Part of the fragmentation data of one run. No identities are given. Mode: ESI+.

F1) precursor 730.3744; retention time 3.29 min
(514.2852,100),(245.1157,99),(284.1227,90),(217.1333,68),(230.1110,40),
(285.1243,25),(316.1494,22),(244.1313,20),(486.2668,20),(515.2899,18),
(397.2054,18),(209.0886,16),(155.0782,16),(229.1529,15),(246.1169,15),
(171.1124,13),(231.1146,13),(357.1591,12),(217.0846,12),(184.1548,12),
(243.1373,12),(358.2147,11),(487.2646,11),(369.2088,11),(186.1183,11),
(328.2201,10),(375.2426,10),(227.1136,10),(490.2519,10),(489.2444,9),
(288.1736,9),(472.2420,9),(359.2160,9),(354.1602,8),(398.2194,8),
(183.1537,8)

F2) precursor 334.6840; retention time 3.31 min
(201.1232,100),(229.1559,50),(212.1031,44),(167.0814,36),(184.1073,34),
(156.1022,33),(141.1020,23),(195.0769,20),(309.1419,17),(86.0962,14),
(202.1267,13),(183.1471,12),(239.1367,11),(125.0705,8),(139.0845,7),
(326.1682,7),(267.1349,7),(213.1059,7),(166.0899,7),(183.1151,6),
(264.1360,6),(263.1423,5),(230.1612,5),(142.0870,4),(157.1060,4),
(96.0832,4),(185.1094,4)

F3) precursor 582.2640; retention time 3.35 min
(230.1139,100),(215.1399,29),(229.1570,27),(213.0898,24),(186.1257,23),
(231.1176,22),(197.1278,21),(534.2172,20),(169.1342,20),(310.2143,19),
(385.2419,15),(244.1330,15),(272.1608,14),(217.0791,14),(214.1241,12),
(367.2274,12),(558.0204,10),(169.0976,9),(245.1261,9),(212.1051,8),
(120.0822,8),(116.0710,8),(267.1020,8),(369.2181,8),(244.1689,8),
(235.0961,7),(345.1483,7),(217.1268,6),(308.1941,6),(214.0951,6),
(288.1196,6),(397.1960,6),(155.0768,6),(268.1242,6),(285.1238,6),
(198.1319,6)

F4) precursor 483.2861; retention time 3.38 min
(215.1395,100),(211.1426,18),(183.1483,13),(308.1940,8),(409.2483,7),
(216.1401,7),(421.2822,6),(294.1764,5),(230.1125,4)

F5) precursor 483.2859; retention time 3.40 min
(215.1385,100),(211.1433,14),(183.1475,12),(216.1417,9),(308.1987,8),
(409.2409,5),(195.1146,5),(391.2382,4)

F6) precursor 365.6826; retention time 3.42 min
(167.0821,100),(244.1656,88),(217.1332,47),(147.1118,29),(129.1028,14),
(245.1295,13),(245.1691,11),(226.1541,10),(120.0810,10),(130.0869,8),
(218.1357,8),(168.0847,7),(215.0859,7),(104.0526,7),(84.0788,6),
(195.0776,6),(227.1354,5),(122.0603,4)

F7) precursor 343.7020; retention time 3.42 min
(214.1297,100),(169.1085,54),(229.1543,47),(197.1042,42),(186.1366,35),
(217.1347,21),(155.0822,18),(112.0864,17),(120.0804,13),(311.1821,13),
(127.0870,13),(157.1096,12),(215.1318,11),(154.0990,9),(170.1100,8),
(294.1575,8),(183.1504,7),(295.1882,7),(156.0753,7),(274.1551,7),
(172.1065,6),(113.0703,6),(139.0950,5),(225.0997,5),(142.1017,5),
(187.1433,5),(198.1054,5),(184.1111,4)

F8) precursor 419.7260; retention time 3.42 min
(230.1140,100),(155.0824,48),(337.2244,47),(217.1325,45),(183.1479,40),
(213.0857,32),(245.1275,32),(252.1352,29),(365.2198,21),(399.2066,17),
(240.1698,16),(366.2206,10),(218.1374,10),(120.0800,7),(133.0620,7),
(253.1352,6),(246.1384,6),(338.2283,6),(302.1500,6),(224.1379,6),
(136.0763,5),(231.1177,5),(184.1510,5),(129.0989,5),(138.1273,4),
(214.0910,4),(207.1121,4),(213.1208,4),(156.0812,4),(172.1096,4)

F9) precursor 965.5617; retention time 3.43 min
(965.5684,100),(751.4414,34),(752.4246,12),(230.1121,10),(643.3199,9),
(308.1926,9),(215.1380,9),(504.2344,9),(428.2190,8),(730.3708,8),
(496.2684,8),(430.2217,7),(183.1520,7),(522.3281,7),(755.4479,7),
(244.1308,6),(211.1452,6),(734.4117,6),(241.0791,6),(329.1858,6),
(614.2673,6),(120.0607,5),(228.1360,5),(274.0973,5),(253.1257,5),
(586.5544,5),(650.3846,5),(439.3061,5),(326.2249,5),(502.2836,5),
(723.4430,5)

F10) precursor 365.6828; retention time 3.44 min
(167.0815,100),(244.1659,90),(147.1131,37),(217.1342,34),(129.1019,22),
(226.1538,20),(122.0599,15),(130.0868,14),(238.1314,12),(218.1394,11),
(245.1259,11),(168.0846,10),(120.0806,9),(84.0802,9),(139.0859,8),
(245.1687,7),(104.0517,6),(229.1533,6),(215.0868,6),(221.0990,6),
(84.0433,5),(116.0717,5),(227.1446,5),(148.1144,5),(289.1305,5),
(195.0802,4)

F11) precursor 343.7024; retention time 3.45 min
(214.1304,100),(229.1560,60),(169.1077,40),(197.1022,37),(186.1346,25),
(155.0817,18),(217.1394,16),(112.0890,15),(311.1826,14),(157.1099,11),
(127.0856,9),(215.1340,9),(120.0815,8),(139.0903,7),(140.0797,7),
(154.0967,7),(221.1360,6),(225.0940,6),(230.1565,6),(275.1535,6),
(310.2040,6),(170.1174,5),(256.1529,5),(294.1539,5),(114.0968,5),
(183.1500,4),(115.0878,4),(159.0904,4),(233.1453,4),(158.1134,4),
(156.0826,4)

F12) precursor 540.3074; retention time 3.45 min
(215.1391,100),(200.1402,62),(228.1338,15),(216.1417,14),(308.1957,12),
(183.1143,8),(201.1429,7),(537.2990,7),(155.1186,6),(316.1873,6),
(86.0968,4),(409.2428,4)

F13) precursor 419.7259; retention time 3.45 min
(230.1143,100),(337.2247,50),(183.1488,33),(213.0880,24),(155.0811,21),
(252.1333,21),(365.2195,20),(399.2019,16),(217.1359,16),(338.2248,15),
(245.1254,14),(240.1676,12),(231.1147,10),(371.2075,10),(184.1532,9),
(138.1297,7),(342.1768,7),(400.2076,7),(285.1912,7),(366.2173,7),
(116.0688,6),(120.0786,6),(302.1512,6),(211.1444,5),(133.0630,5),
(272.1619,4),(127.0859,4)

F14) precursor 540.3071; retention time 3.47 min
(215.1390,100),(200.1398,69),(228.1348,15),(216.1427,10),(308.1955,9),
(537.3032,8),(201.1424,8),(316.1870,7),(183.1135,7),(409.2456,5),
(155.1171,4)

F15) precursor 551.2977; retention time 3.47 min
(326.2077,100),(200.1393,66),(215.1397,30),(228.1347,20),(229.1538,19),
(201.1444,11),(437.7393,11),(155.1159,9),(201.1240,7),(222.1213,6),
(327.2198,6),(87.0553,5),(211.1428,4),(216.1435,4),(325.1944,4)

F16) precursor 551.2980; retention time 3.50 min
(326.2064,100),(200.1407,46),(215.1388,27),(229.1546,25),(228.1352,17),
(327.2094,14),(247.1102,9),(244.1252,8),(437.7395,8),(186.1214,8),
(230.1141,8),(201.1359,8),(229.1149,6),(245.1277,6),(183.1198,6),
(213.1234,5),(216.1409,5),(211.1440,5),(86.0998,4),(248.1103,4)

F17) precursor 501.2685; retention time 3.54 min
(215.1383,100),(230.1127,84),(136.0745,46),(155.0825,33),(292.1285,31),
(272.1595,30),(197.1288,19),(213.0862,19),(169.1331,15),(226.1178,13),
(127.0859,13),(181.0967,13),(258.1093,12),(421.1712,11),(339.2017,9),
(468.2431,9),(185.1659,8),(216.1407,8),(229.1561,8),(325.1914,8),
(133.0626,8),(367.2341,8),(243.1334,7),(275.0971,6),(198.1300,6),
(147.1107,6),(102.0544,5),(310.2079,5),(438.2642,5),(478.2640,5),
(217.1385,5),(213.1204,4),(273.1624,4),(479.2688,4),(371.2001,4),
(326.1783,4)

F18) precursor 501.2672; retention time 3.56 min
(215.1383,100),(230.1131,67),(272.1589,27),(136.0763,27),(197.1299,23),
(169.1335,18),(155.0818,18),(213.0885,16),(292.1290,16),(421.1690,13),
(339.2007,9),(181.0959,9),(231.1162,9),(226.1226,9),(247.1112,8),
(216.1401,8),(438.2700,8),(468.2500,8),(326.1757,7),(229.1511,7),
(254.1424,6),(217.1358,6),(325.1870,6),(137.0725,6),(127.0859,6),
(275.1013,6),(393.2506,6),(302.1487,5),(264.1371,5),(116.0718,5),
(367.2255,5),(404.1553,5),(185.1651,4),(211.1367,4),(212.1014,4),
(199.1115,4)

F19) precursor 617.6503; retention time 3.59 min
(245.1295,100),(360.1897,98),(341.1799,64),(217.1353,60),(244.1299,37),
(263.1384,30),(261.0924,28),(229.1548,27),(358.1446,23),(340.1333,18),
(246.1299,17),(293.1594,15),(342.1868,13),(505.2100,13),(230.1169,12),
(326.2103,11),(540.0078,11),(215.1379,11),(120.0818,10),(487.2005,9),
(233.1029,9),(363.1375,9),(147.0755,7),(391.1594,7),(477.2149,7),
(201.1185,6),(186.1250,6),(136.0770,6),(316.1846,6),(116.0707,6),
(150.0642,6),(459.2035,6),(284.1254,6),(361.1892,6),(141.1061,5),
(229.1165,5)

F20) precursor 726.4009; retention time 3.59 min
(244.1282,100),(230.1152,56),(285.1485,33),(398.2325,22),(245.1291,16),
(440.2497,12),(229.1564,11),(213.0855,11),(364.2237,9),(365.2151,9),
(217.1168,8),(248.1246,7),(247.1085,7),(455.2470,7),(399.2324,6),
(86.0908,6),(120.0788,6),(267.1766,6),(272.1573,6),(428.2121,6),
(724.4307,5),(240.1761,5),(622.0310,5),(198.1303,5),(231.1149,5),
(239.1756,5),(233.1413,5),(251.1317,5),(580.3282,5),(370.2351,5),
(102.0576,4),(169.1321,4),(203.1016,4),(429.2180,4),(623.8223,4),
(627.2333,4)

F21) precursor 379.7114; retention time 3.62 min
(217.1316,100),(199.1080,43),(171.1124,30),(245.1270,22),(227.1028,21),
(268.1644,21),(229.1138,20),(229.1583,20),(169.0995,19),(120.0814,18),
(344.1794,14),(244.1293,14),(141.1036,14),(286.1505,14),(143.1160,13),
(118.0837,10),(197.1265,10),(102.0526,10),(112.0824,10),(246.1305,10),
(152.0921,9),(167.0800,9),(200.1086,8),(310.2068,8),(103.0529,8),
(116.0683,8),(374.1624,8),(326.1733,8),(162.0919,7),(266.0938,7),
(201.1329,7),(170.1045,6),(124.0751,6),(174.0796,6),(147.0741,6),
(269.1662,6)

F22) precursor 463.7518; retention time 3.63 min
(245.1122,100),(197.1294,24),(217.1350,16),(342.1791,15),(120.0804,14),
(441.2499,12),(455.2659,12),(246.1162,10),(169.1313,10),(229.1548,10),
(116.0690,8),(126.0540,8),(167.1166,7),(358.2093,7),(233.1641,6),
(249.1220,6),(227.1098,6),(98.0630,5),(209.0922,5),(86.0972,5),
(84.0455,4),(154.0869,4),(314.1955,4),(344.1896,4),(413.2527,4),
(294.1766,4)

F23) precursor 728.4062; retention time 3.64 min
(728.4066,100),(230.1127,58),(285.1433,27),(398.2296,25),(229.1510,21),
(286.1409,19),(245.1250,13),(215.1390,13),(213.0881,12),(197.1327,12),
(376.1854,11),(326.2108,10),(244.1670,10),(244.1303,10),(455.2352,9),
(217.1278,9),(233.1284,8),(329.1830,8),(186.1229,8),(330.1903,8),
(261.1251,7),(230.1618,7),(366.2266,7),(483.2294,6),(284.1211,6),
(227.0259,6),(496.2782,6),(486.2531,6),(341.1869,5),(197.0966,5),
(377.2231,5),(246.1377,5),(274.0534,5),(227.1612,5),(247.1120,5),
(225.1269,5)

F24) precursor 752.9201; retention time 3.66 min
(215.1384,100),(653.3622,84),(751.3640,44),(654.3671,26),(453.2456,25),
(635.3472,24),(316.1900,17),(638.3536,17),(489.2305,13),(230.1127,12),
(216.1439,11),(636.3511,10),(689.4321,9),(344.1834,8),(540.2778,7),
(655.3705,7),(340.1610,7),(588.3052,6),(637.3446,6),(625.3708,6),
(545.2923,6),(444.2432,6),(522.2667,5),(550.2869,5),(490.2353,5),
(454.2479,5),(226.1172,5),(326.1667,5),(426.2250,4),(537.2991,4)

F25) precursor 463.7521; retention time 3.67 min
(245.1135,100),(227.1016,15),(197.1298,14),(455.2670,13),(246.1106,13),
(209.0914,11),(169.1344,9),(342.1828,9),(294.1829,8),(199.1078,8),
(427.2658,8),(441.2541,8),(84.0434,8),(217.1360,7),(218.1456,6),
(148.0606,6),(355.1579,6),(358.2112,6),(456.2696,6),(425.2215,5),
(276.1750,5),(116.0744,5),(280.2374,5),(195.1132,5),(457.2987,5),
(414.2661,4),(147.0821,4),(306.1462,4),(442.2695,4),(356.1615,4),
(186.0238,4),(314.1115,4),(84.0777,4),(341.2107,4)

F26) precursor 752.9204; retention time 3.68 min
(215.1390,100),(653.3604,85),(654.3668,29),(751.3654,22),(635.3522,21),
(453.2470,18),(316.1866,14),(216.1425,11),(636.3453,10),(230.1141,10),
(638.3533,10),(340.1638,9),(489.2370,8),(637.3453,8),(545.2885,7),
(588.3021,7),(344.1837,7),(540.2781,7),(655.3679,7),(639.3509,6),
(522.2649,5),(625.3660,5),(689.4356,5),(454.2483,5),(750.4147,4)

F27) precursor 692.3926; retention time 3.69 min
(215.1391,100),(229.1548,58),(272.1624,51),(244.1291,40),(155.0820,33),
(280.1678,26),(478.2671,26),(421.2438,25),(393.2516,24),(251.1504,22),
(385.2429,17),(308.1590,17),(223.1538,12),(689.4296,11),(181.0995,9),
(439.2829,9),(245.1295,8),(211.1461,8),(230.1544,8),(226.1549,7),
(227.1758,7),(216.1401,7),(273.1613,7),(344.1738,7),(233.0943,7),
(352.2291,6),(281.1100,6),(461.2871,6),(270.1776,6),(169.1321,6),
(227.1012,6),(213.1221,6),(479.2697,6),(484.3100,5),(364.2376,5),
(185.1630,5)

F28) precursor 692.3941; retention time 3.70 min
(215.1394,100),(229.1541,82),(244.1294,60),(272.1600,59),(393.2481,44),
(478.2653,31),(421.2470,22),(280.1637,21),(439.2882,20),(308.1594,20),
(352.2228,20),(263.1431,17),(255.1681,17),(251.1513,17),(689.4332,16),
(216.1405,16),(211.1466,15),(385.2375,14),(155.0827,12),(127.0880,12),
(217.1340,12),(440.2424,11),(185.1613,11),(230.1590,10),(394.2542,10),
(245.1278,9),(183.1471,9),(461.2845,9),(181.0948,9),(263.0997,9),
(273.1571,9),(169.1346,9),(245.1622,8),(223.1553,8),(608.3075,8),
(209.0950,7)

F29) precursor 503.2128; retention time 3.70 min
(229.0967,100),(184.0765,59),(183.0928,27),(230.1106,24),(185.0817,12),
(215.1374,11),(130.0614,11),(199.1094,10),(183.1499,9),(155.0790,9),
(188.0701,9),(120.0819,8),(226.1179,7),(144.0803,6),(146.0616,6),
(156.0821,6),(257.0908,5),(173.1301,5),(231.1122,5),(233.1307,5),
(217.1378,5),(240.1648,4),(136.0766,4),(255.1522,4)

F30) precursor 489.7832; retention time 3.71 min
(229.1541,100),(326.2060,98),(173.1273,76),(340.1613,55),(226.1199,47),
(453.2465,32),(425.2492,25),(327.2073,24),(230.1554,20),(215.1416,15),
(211.1401,14),(206.0884,14),(116.0676,13),(243.1093,13),(341.1595,12),
(426.2486,12),(201.1271,11),(312.1721,11),(323.1382,10),(198.1264,10),
(207.1064,10),(358.1957,10),(485.2855,9),(454.2418,9),(228.1279,9),
(284.1276,9),(233.1649,8),(408.2218,8),(70.0635,8),(271.1005,8),
(227.1234,8),(259.0912,8),(231.1545,7),(102.0605,7),(399.2299,7),
(156.0809,7)

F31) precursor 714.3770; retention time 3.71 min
(714.3790,100),(615.3203,16),(230.1160,10),(217.1342,10),(229.1555,10),
(360.1890,7),(244.1306,7),(215.1359,6),(326.1947,5),(231.1118,5),
(215.1142,5),(616.3074,5),(401.1951,4),(207.1137,4),(230.1549,4),
(312.1614,4),(428.2155,4),(120.0776,4),(233.1291,4),(211.1423,4),
(528.3178,4),(463.7106,4),(397.2001,4),(84.0437,4),(598.3194,4),
(208.1151,4),(588.3350,4),(136.0716,3),(226.1543,3),(84.0824,3),
(356.2122,3),(501.2902,3),(251.1342,3),(414.2209,3),(616.2454,3),
(216.1455,3)

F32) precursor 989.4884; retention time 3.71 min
(440.2505,100),(229.1547,35),(989.4802,32),(441.2502,31),(212.1014,20),
(550.2482,18),(761.3604,11),(230.1579,11),(437.1603,10),(531.2862,9),
(244.1277,9),(215.1405,7),(550.2963,7),(716.3235,7),(602.2711,7),
(762.3886,7),(625.3273,7),(405.1783,7),(530.3105,6),(442.2547,6),
(399.1674,6),(987.5795,6),(428.2097,6),(341.1749,6),(284.1353,5),
(649.3012,5),(376.1801,5),(584.2687,5),(971.5248,5),(230.1164,5),
(883.9003,5),(216.1367,5),(354.1612,5),(195.0838,5),(297.0573,5),
(601.2764,5)

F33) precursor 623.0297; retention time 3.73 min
(623.0317,100),(540.0045,77),(477.9894,29),(217.1339,28),(245.1273,22),
(558.0182,22),(393.9695,16),(475.9951,15),(360.1924,14),(541.0081,14),
(455.9871,13),(415.9741,10),(263.1404,8),(413.9768,8),(383.2284,7),
(331.9566,5),(229.1532,5),(136.0755,5),(351.9637,5),(235.1441,5),
(353.9551,5),(478.9865,4),(457.9810,4),(373.9618,4),(289.9422,4),
(559.0212,4),(269.9368,4)

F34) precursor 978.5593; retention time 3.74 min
(326.2068,100),(653.3615,42),(650.2747,31),(978.5572,19),(976.4910,18),
(975.4915,16),(453.2511,15),(229.1527,14),(415.2196,14),(230.1078,12),
(654.3398,11),(625.3550,11),(428.2157,11),(342.1823,10),(374.1749,8),
(540.2847,8),(530.3024,8),(779.4494,8),(636.3409,8),(635.3516,7),
(244.1162,7),(244.1372,7),(327.2038,7),(195.1155,7),(861.4433,7),
(778.4599,6),(419.1421,6),(215.1419,6),(643.3263,6),(651.2739,6),
(334.1112,6),(340.1680,6),(222.0414,5),(556.3110,5),(243.1476,5),
(454.2555,5)

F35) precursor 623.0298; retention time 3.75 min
(623.0307,100),(540.0071,82),(477.9880,37),(558.0148,30),(455.9879,16),
(475.9946,15),(393.9730,14),(245.1290,13),(415.9704,11),(413.9782,10),
(541.0057,9),(331.9555,9),(217.1317,8),(383.2274,7),(263.1394,7),
(229.1541,7),(351.9563,6),(478.9897,4),(457.9832,4),(360.1927,4),
(559.0181,4),(287.9459,4),(125.9919,4)

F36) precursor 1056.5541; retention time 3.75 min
(1056.5508,100),(843.4482,72),(844.4492,30),(610.3245,23),(428.2129,22),
(709.3924,20),(625.3160,19),(530.3154,18),(284.1209,15),(397.2039,11),
(839.4520,11),(229.1525,10),(838.4124,10),(398.1976,9),(626.3210,9),
(497.2248,8),(575.2631,8),(925.4646,8),(440.2490,7),(468.2733,7),
(861.3948,7),(560.3378,7),(110.0787,7),(418.2118,6),(710.3947,6),
(376.1835,6),(995.4484,6),(332.1580,6),(483.2010,6),(503.2838,6),
(562.3430,6),(1049.1908,6),(210.1317,6),(213.1586,6),(683.3569,6),
(926.5098,6)

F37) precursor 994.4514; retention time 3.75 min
(376.1855,100),(619.2712,83),(261.1251,46),(994.4571,46),(618.2875,36),
(489.2719,36),(620.2751,35),(377.1908,29),(601.2595,15),(879.3887,14),
(230.1150,14),(229.1577,13),(233.1283,10),(878.3919,10),(116.0700,9),
(590.2844,9),(506.1952,9),(636.3360,9),(880.3946,9),(505.2050,8),
(359.1160,8),(591.2869,8),(358.1363,7),(603.2478,7),(621.2770,6),
(262.1289,6),(714.3405,6),(244.0885,6),(584.2333,6),(428.2095,6),
(391.1650,5),(488.1736,5),(574.2477,5),(244.1244,5),(602.2404,5),
(341.1129,5)

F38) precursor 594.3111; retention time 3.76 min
(245.1158,100),(215.1385,31),(318.1280,31),(120.0822,17),(230.1158,16),
(326.2043,15),(235.1492,14),(229.1582,14),(244.1256,14),(212.1039,14),
(342.1831,14),(341.2251,13),(217.1387,12),(246.1170,10),(583.3265,10),
(456.2645,9),(468.2119,9),(360.1883,8),(565.3184,8),(455.2633,8),
(266.1291,7),(571.2640,7),(216.1393,7),(300.1240,7),(355.1676,7),
(325.1730,7),(584.3313,7),(213.1199,7),(356.1625,7),(555.3152,6),
(201.1186,6),(213.1660,6),(287.1331,6),(454.2633,6),(472.2884,6),
(365.2136,6)

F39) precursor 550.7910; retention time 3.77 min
(230.1134,100),(337.2215,21),(365.2173,18),(231.1161,13),(235.1446,11),
(263.1391,10),(136.0760,10),(245.1292,8),(213.0845,8),(252.1333,7),
(366.2201,6),(217.1310,5)

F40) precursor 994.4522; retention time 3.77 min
(376.1870,100),(619.2779,57),(994.4529,41),(377.1883,34),(261.1253,31),
(618.2899,30),(879.3963,30),(489.2706,20),(620.2781,16),(601.2629,13),
(591.2765,12),(505.2019,12),(359.1211,9),(621.2765,8),(490.2753,8),
(245.1112,7),(878.4016,7),(506.2176,7),(584.2326,6),(262.1303,5),
(116.0703,5),(574.2415,5),(263.1379,5),(880.3986,5),(226.1196,5),
(504.2638,5),(600.2861,4),(358.1356,4),(230.0785,4)

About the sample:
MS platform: maXis
Run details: treatment: Phenalanocholic acid; time: 6 h; setting: bioreactor
Study: Bile Acid Bioreactor Samples
MassIVE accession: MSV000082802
